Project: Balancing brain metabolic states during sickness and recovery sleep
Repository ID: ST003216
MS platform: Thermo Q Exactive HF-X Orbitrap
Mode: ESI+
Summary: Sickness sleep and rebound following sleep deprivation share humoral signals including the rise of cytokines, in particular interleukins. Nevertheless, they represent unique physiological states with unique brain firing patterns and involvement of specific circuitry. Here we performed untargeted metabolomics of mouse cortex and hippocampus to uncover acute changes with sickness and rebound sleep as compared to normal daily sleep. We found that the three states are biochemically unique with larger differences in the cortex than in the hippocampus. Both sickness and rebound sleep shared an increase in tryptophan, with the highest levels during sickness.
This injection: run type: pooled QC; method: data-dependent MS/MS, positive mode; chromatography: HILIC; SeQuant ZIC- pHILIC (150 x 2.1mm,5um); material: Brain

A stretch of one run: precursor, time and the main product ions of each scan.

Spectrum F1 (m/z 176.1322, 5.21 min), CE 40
100.093 2
111.081 7
114.072 2
129.104 100
140.080 3
158.090 1

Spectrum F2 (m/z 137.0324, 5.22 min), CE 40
94.040 54
110.035 100
119.035 92

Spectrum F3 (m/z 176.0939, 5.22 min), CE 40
100.093 2
111.081 6
114.072 1
129.104 100
140.079 3
158.090 1

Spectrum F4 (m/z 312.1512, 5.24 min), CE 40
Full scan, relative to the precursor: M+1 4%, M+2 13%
60.935 1
110.034 2
111.081 2
129.104 47
137.046 100
146.118 2
152.057 9
176.113 28
212.094 2
275.998 5
294.009 3

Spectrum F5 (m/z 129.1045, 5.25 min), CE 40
83.059 1
98.078 3
100.093 7
108.143 1
111.081 27
127.089 1
129.104 100

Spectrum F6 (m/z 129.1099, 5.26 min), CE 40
83.059 2
98.078 9
100.093 23
101.069 3
111.081 100

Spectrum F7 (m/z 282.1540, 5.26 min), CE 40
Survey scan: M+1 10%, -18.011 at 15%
143.146 94
240.099 97
267.202 100

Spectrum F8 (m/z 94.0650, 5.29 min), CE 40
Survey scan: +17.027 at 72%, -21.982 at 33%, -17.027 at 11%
50.935 1
52.512 1
67.959 1
69.340 1
74.180 2
74.513 1
74.651 2
79.414 1
94.065 100

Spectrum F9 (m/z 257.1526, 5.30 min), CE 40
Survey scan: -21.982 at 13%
59.068 4
90.091 4
123.011 8
212.095 100
231.854 7

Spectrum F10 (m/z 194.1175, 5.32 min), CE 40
56.050 3
57.057 1
59.049 3
70.065 3
71.073 18
72.081 100
84.081 3
91.054 1
98.096 1
123.011 44
135.044 6
147.080 12
176.106 1
194.117 9

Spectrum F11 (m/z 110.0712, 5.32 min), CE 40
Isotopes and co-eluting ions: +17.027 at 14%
79.018 16
82.065 23
110.071 100

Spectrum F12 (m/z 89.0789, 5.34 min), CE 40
61.048 5
71.069 9
72.044 46
72.081 4
89.079 100

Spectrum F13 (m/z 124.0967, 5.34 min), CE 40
60.076 11
83.060 100
107.061 13
118.887 7

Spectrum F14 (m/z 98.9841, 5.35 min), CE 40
55.018 4
57.034 3
58.077 3
98.984 100

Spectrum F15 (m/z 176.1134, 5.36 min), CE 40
100.093 1
111.081 6
114.073 2
129.104 100
140.079 3
158.090 1
176.113 5

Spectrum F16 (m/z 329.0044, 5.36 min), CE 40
98.984 100
174.992 14
176.989 7
195.210 3
275.792 3
322.702 3

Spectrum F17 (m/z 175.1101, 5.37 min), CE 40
98.984 1
99.089 1
110.077 7
113.069 1
114.091 2
128.101 100
129.104 5
139.076 3
157.086 1
175.110 5

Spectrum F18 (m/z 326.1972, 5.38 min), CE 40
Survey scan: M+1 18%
67.205 85
74.263 80
86.059 68
98.984 100
102.830 71
118.774 90
285.299 84

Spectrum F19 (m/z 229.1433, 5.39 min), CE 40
58.065 8
107.060 13
148.087 100
164.071 6

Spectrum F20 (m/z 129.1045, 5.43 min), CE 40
60.045 1
69.070 1
70.073 1
83.060 2
83.085 1
98.078 2
100.093 6
106.096 1
111.081 27
129.104 100

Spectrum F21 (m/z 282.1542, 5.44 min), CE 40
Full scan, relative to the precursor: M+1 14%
99.932 65
110.060 100
265.253 65

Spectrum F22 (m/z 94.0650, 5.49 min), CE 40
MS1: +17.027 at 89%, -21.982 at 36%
52.381 1
54.113 1
94.065 100

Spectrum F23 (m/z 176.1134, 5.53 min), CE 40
74.024 1
88.039 3
100.094 1
111.081 6
114.073 1
129.104 100
134.044 2
140.079 2
158.090 1
176.113 5

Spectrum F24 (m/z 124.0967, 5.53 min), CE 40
60.077 14
83.060 100
91.036 8
107.060 24

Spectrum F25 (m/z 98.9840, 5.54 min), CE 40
55.018 4
64.884 3
79.054 4
81.070 4
82.029 7
98.984 100

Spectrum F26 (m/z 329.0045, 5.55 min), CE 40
98.984 100
174.992 9
176.989 5

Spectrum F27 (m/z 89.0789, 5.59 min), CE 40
71.068 10
72.044 57
89.079 100

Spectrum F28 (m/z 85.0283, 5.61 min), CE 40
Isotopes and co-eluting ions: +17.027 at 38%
68.024 13
85.028 100

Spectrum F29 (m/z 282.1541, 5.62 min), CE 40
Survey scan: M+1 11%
59.888 93
69.070 89
75.993 98
75.998 100
134.096 94
272.732 97

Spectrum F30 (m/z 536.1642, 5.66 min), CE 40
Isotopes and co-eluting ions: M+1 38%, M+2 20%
72.922 6
73.047 32
91.057 25
149.045 22
167.055 37
213.067 7
225.042 7
267.000 11
281.051 10
283.029 25
283.887 7
299.061 100
301.163 7
344.973 16
415.037 16
467.949 8
503.104 15

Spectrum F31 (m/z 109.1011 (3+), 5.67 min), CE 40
67.054 58
68.542 4
72.878 5
74.209 4
75.466 5
79.054 6
81.070 38
105.045 6
109.101 100
150.782 5
184.351 5
205.018 5
205.810 5
306.661 6

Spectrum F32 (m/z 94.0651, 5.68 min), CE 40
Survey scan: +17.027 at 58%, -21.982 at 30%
62.281 1
64.123 1
94.065 100

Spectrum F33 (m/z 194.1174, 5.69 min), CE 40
56.049 2
58.065 1
59.049 4
70.065 4
71.073 17
72.081 100
84.081 2
91.054 2
112.022 1
113.112 1
123.011 45
130.032 2
135.044 8
141.021 2
147.080 11
158.027 2
176.972 2
194.117 8

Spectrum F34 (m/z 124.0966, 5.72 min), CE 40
60.077 8
83.060 100
107.060 23

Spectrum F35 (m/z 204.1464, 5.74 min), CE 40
60.081 10
85.028 100
144.102 4
145.049 15

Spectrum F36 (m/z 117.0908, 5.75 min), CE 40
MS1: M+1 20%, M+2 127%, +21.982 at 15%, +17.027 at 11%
59.049 100
75.935 23
89.059 14
115.054 21

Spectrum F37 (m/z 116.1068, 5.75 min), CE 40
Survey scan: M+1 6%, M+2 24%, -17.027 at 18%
55.054 13
59.990 9
70.065 61
72.081 69
74.096 41
74.928 33
74.938 14
81.070 13
88.076 13
98.060 7
98.096 100
116.107 100

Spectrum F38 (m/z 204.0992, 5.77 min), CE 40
60.081 10
85.028 100
144.102 4
145.049 15

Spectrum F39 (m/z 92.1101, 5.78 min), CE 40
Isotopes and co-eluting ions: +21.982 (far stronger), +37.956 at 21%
57.411 32
70.760 36
72.114 30
80.917 28
92.110 100

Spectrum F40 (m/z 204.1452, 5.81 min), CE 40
60.081 11
85.028 100
144.102 4
145.049 11
